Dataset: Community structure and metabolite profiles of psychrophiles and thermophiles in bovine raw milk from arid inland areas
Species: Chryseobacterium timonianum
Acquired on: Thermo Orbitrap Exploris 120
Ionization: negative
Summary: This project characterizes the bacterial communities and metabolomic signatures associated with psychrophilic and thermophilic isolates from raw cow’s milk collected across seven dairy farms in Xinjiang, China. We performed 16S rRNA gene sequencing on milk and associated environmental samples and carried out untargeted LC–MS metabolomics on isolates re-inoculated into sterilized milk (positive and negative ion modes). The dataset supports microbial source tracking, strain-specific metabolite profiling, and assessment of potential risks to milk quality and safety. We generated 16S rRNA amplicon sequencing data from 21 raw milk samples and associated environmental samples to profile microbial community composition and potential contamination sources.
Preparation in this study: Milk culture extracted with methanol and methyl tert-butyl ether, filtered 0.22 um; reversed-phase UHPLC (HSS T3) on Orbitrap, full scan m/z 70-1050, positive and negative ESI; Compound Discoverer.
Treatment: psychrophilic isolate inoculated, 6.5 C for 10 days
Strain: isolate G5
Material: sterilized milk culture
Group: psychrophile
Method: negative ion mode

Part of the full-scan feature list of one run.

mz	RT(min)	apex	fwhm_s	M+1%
943.7859	7.23	1.2e5	1	-
866.5927	7.23	1.2e5	5	-
657.1929	7.23	1.1e5	2	-
714.3095	7.24	1.6e5	2	-
227.2020	7.24	1.5e5	2	-
551.3092	7.24	1.5e5	2	-
782.0969	7.24	1.4e5	4	-
559.4770	7.24	1.4e5	2	-
467.4474	7.24	1.4e5	4	-
587.2576	7.24	1.4e5	13	-
815.5568	7.24	1.3e5	2	-
465.4320	7.24	1.1e5	3	-
716.5250	7.24	1.1e5	3	-
898.5649	7.24	1.0e5	2	-
943.5682	7.24	1.8e5	26	-
285.0655	7.24	1.7e5	1	-
311.2959	7.24	1.5e5	5	-
940.5373	7.24	1.5e5	2	-
843.7334	7.24	1.3e5	2	-
734.3651	7.24	1.1e5	2	-
716.6333	7.25	9.9e4	2	-
632.4940	7.25	1.7e5	4	-
726.5447	7.25	1.5e5	4	-
616.5430	7.25	1.2e5	5	-
931.7819	7.25	1.1e5	7	-
171.1028	7.26	1.7e5	2	-
101.9339	7.26	1.4e5	3	-
474.8767	7.26	1.2e5	2	-
641.1993	7.26	1.2e5	2	-
874.7080	7.26	1.2e5	6	-
447.3518	7.27	1.7e5	2	-
980.7602	7.27	1.0e5	2	-
781.4880	7.27	1.8e5	22	-
930.7019	7.27	1.5e5	5	-
696.4705	7.27	1.4e5	2	-
746.5073	7.27	1.4e5	16	-
579.1432	7.27	1.1e5	3	-
773.4090	7.27	1.0e5	2	-
406.3073	7.28	1.7e5	5	-
520.1778	7.28	1.7e5	7	-
806.5480	7.28	1.2e5	1	-
698.5953	7.28	1.1e5	3	-
648.4700	7.28	1.8e5	12	-
662.1434	7.28	1.5e5	6	-
735.5189	7.28	1.5e5	9	-
777.3621	7.28	1.3e5	2	-
437.4364	7.28	1.2e5	4	-
649.3156	7.28	1.8e5	39	-
646.1307	7.28	1.7e5	2	-
796.5420	7.28	1.7e5	27	-
511.0964	7.28	1.7e5	7	-
720.4906	7.28	1.6e5	7	-
943.5685	7.28	1.5e5	1	-
743.6219	7.28	1.4e5	2	-
439.3221	7.28	1.4e5	4	-
769.5710	7.28	1.4e5	6	-
447.0836	7.28	1.4e5	6	-
484.2815	7.28	1.3e5	9	-
898.5654	7.28	1.2e5	3	-
870.5627	7.28	1.2e5	5	-
815.5549	7.28	1.1e5	1	-
933.7335	7.28	1.1e5	4	-
696.6158	7.30	1.8e5	12	-
906.5446	7.30	1.7e5	7	-
904.7539	7.30	1.6e5	12	-
409.4054	7.30	1.5e5	5	-
643.3774	7.30	1.5e5	2	-
966.2172	7.30	1.4e5	2	-
716.1593	7.30	1.4e5	5	-
701.5131	7.30	1.3e5	3	-
995.5259	7.30	1.3e5	7	-
675.4953	7.30	1.8e5	12	-
381.3739	7.30	1.5e5	11	-
778.3925	7.30	1.4e5	2	-
680.6198	7.30	1.2e5	10	-
130.0875	7.31	1.4e5	5	-
588.3282	7.31	1.3e5	3	-
605.4792	7.31	1.2e5	4	-
100.9611	7.31	9.6e4	2	-
437.2766	7.32	1.7e5	2	-
213.9640	7.32	1.6e5	23	-
687.4327	7.32	1.6e5	7	-
701.4161	7.32	1.3e5	3	-
944.5706	7.32	1.2e5	3	-
455.2324	7.32	1.4e5	3	-
125.9290	7.33	1.4e5	2	-
474.8765	7.33	1.6e5	3	-
682.6354	7.33	1.6e5	13	-
349.2415	7.33	1.5e5	3	-
723.5272	7.33	1.2e5	2	-
915.6013	7.33	1.1e5	4	-
116.9367	7.34	1.7e5	3	-
724.4847	7.34	1.6e5	6	-
134.8654	7.34	1.4e5	3	-
585.2984	7.34	1.2e5	5	-
696.4701	7.34	1.1e5	3	-
757.5710	7.35	1.3e5	2	-
137.9868	7.35	1.3e5	3	-
712.6100	7.35	1.2e5	7	-
588.5112	7.35	9.1e4	3	-
961.6087	7.35	1.3e5	7	-
958.7415	7.35	1.3e5	3	-
880.6398	7.35	1.2e5	2	-
343.8860	7.36	1.7e5	19	-
586.4618	7.36	1.7e5	9	-
587.2572	7.36	1.4e5	4	-
657.1927	7.36	1.1e5	3	-
644.4944	7.36	1.8e5	4	-
843.7320	7.36	1.6e5	3	-
817.3225	7.36	1.4e5	2	-
622.1916	7.36	1.4e5	17	-
777.3628	7.36	1.4e5	3	-
853.1844	7.36	1.2e5	3	-
943.5667	7.37	1.4e5	8	-
766.5401	7.37	1.3e5	3	-
677.1985	7.37	1.3e5	5	-
914.7157	7.37	1.6e5	5	-
861.1006	7.37	1.2e5	4	-
694.5425	7.37	1.1e5	5	-
858.5056	7.37	1.1e5	4	-
406.3069	7.38	1.2e5	2	-
646.1555	7.38	1.1e5	1	-
218.8582	7.38	1.1e5	1	-
876.5046	7.38	1.1e5	2	-
912.7065	7.39	1.3e5	3	-
837.3303	7.39	1.3e5	3	-
720.4919	7.39	1.3e5	3	-
764.5793	7.39	1.1e5	3	-
980.7644	7.39	1.1e5	3	-
701.5129	7.39	1.4e5	3	-
470.2142	7.39	1.2e5	3	-
606.4868	7.39	1.2e5	4	-
424.4245	7.39	1.1e5	3	-
784.5410	7.40	1.8e5	4	-
664.3051	7.40	1.4e5	2	-
643.3770	7.40	1.3e5	3	-
958.5318	7.40	1.1e5	3	-
931.7800	7.40	1.1e5	2	-
451.3113	7.40	1.0e5	2	-
474.8766	7.40	9.9e4	3	-
473.3669	7.40	9.7e4	3	-
955.7221	7.40	1.8e5	2	53
774.1793	7.40	1.7e5	3	-
405.2228	7.40	1.6e5	2	-
719.3542	7.40	1.3e5	6	-
908.7061	7.40	1.2e5	2	-
848.4469	7.40	1.2e5	4	-
885.6012	7.40	1.0e5	3	-
914.7831	7.41	1.4e5	7	-
743.6219	7.41	1.5e5	6	-
240.0594	7.42	1.1e5	3	-
472.8658	7.43	1.8e5	3	-
891.1724	7.43	1.8e5	2	-
236.8172	7.43	1.6e5	2	-
569.3668	7.43	1.5e5	3	-
411.3848	7.43	1.4e5	5	-
955.1837	7.43	1.1e5	4	-
482.3337	7.43	1.8e5	3	-
635.1229	7.44	1.3e5	2	-
544.2807	7.44	1.7e5	7	-
511.0968	7.44	1.7e5	4	-
716.1589	7.44	1.5e5	3	-
734.5061	7.44	1.1e5	3	-
925.4266	7.45	1.6e5	2	-
239.0671	7.45	1.4e5	4	-
402.2290	7.45	1.4e5	1	-
254.2122	7.45	1.4e5	2	-
459.8525	7.45	1.3e5	3	-
856.5341	7.45	1.3e5	1	-
658.3670	7.45	1.8e5	2	-
551.1945	7.45	1.7e5	2	-
968.7692	7.45	1.6e5	3	-
704.2355	7.45	1.4e5	3	-
715.3099	7.46	1.4e5	3	-
715.1290	7.46	1.4e5	1	-
880.5567	7.46	1.3e5	2	-
774.1776	7.46	1.0e5	2	-
601.2204	7.46	1.3e5	2	-
780.5585	7.46	1.3e5	2	-
735.3604	7.46	1.3e5	1	-
849.5984	7.46	1.1e5	2	-
797.5954	7.46	1.0e5	3	-
930.6094	7.48	1.3e5	2	-
779.3931	7.48	1.3e5	3	-
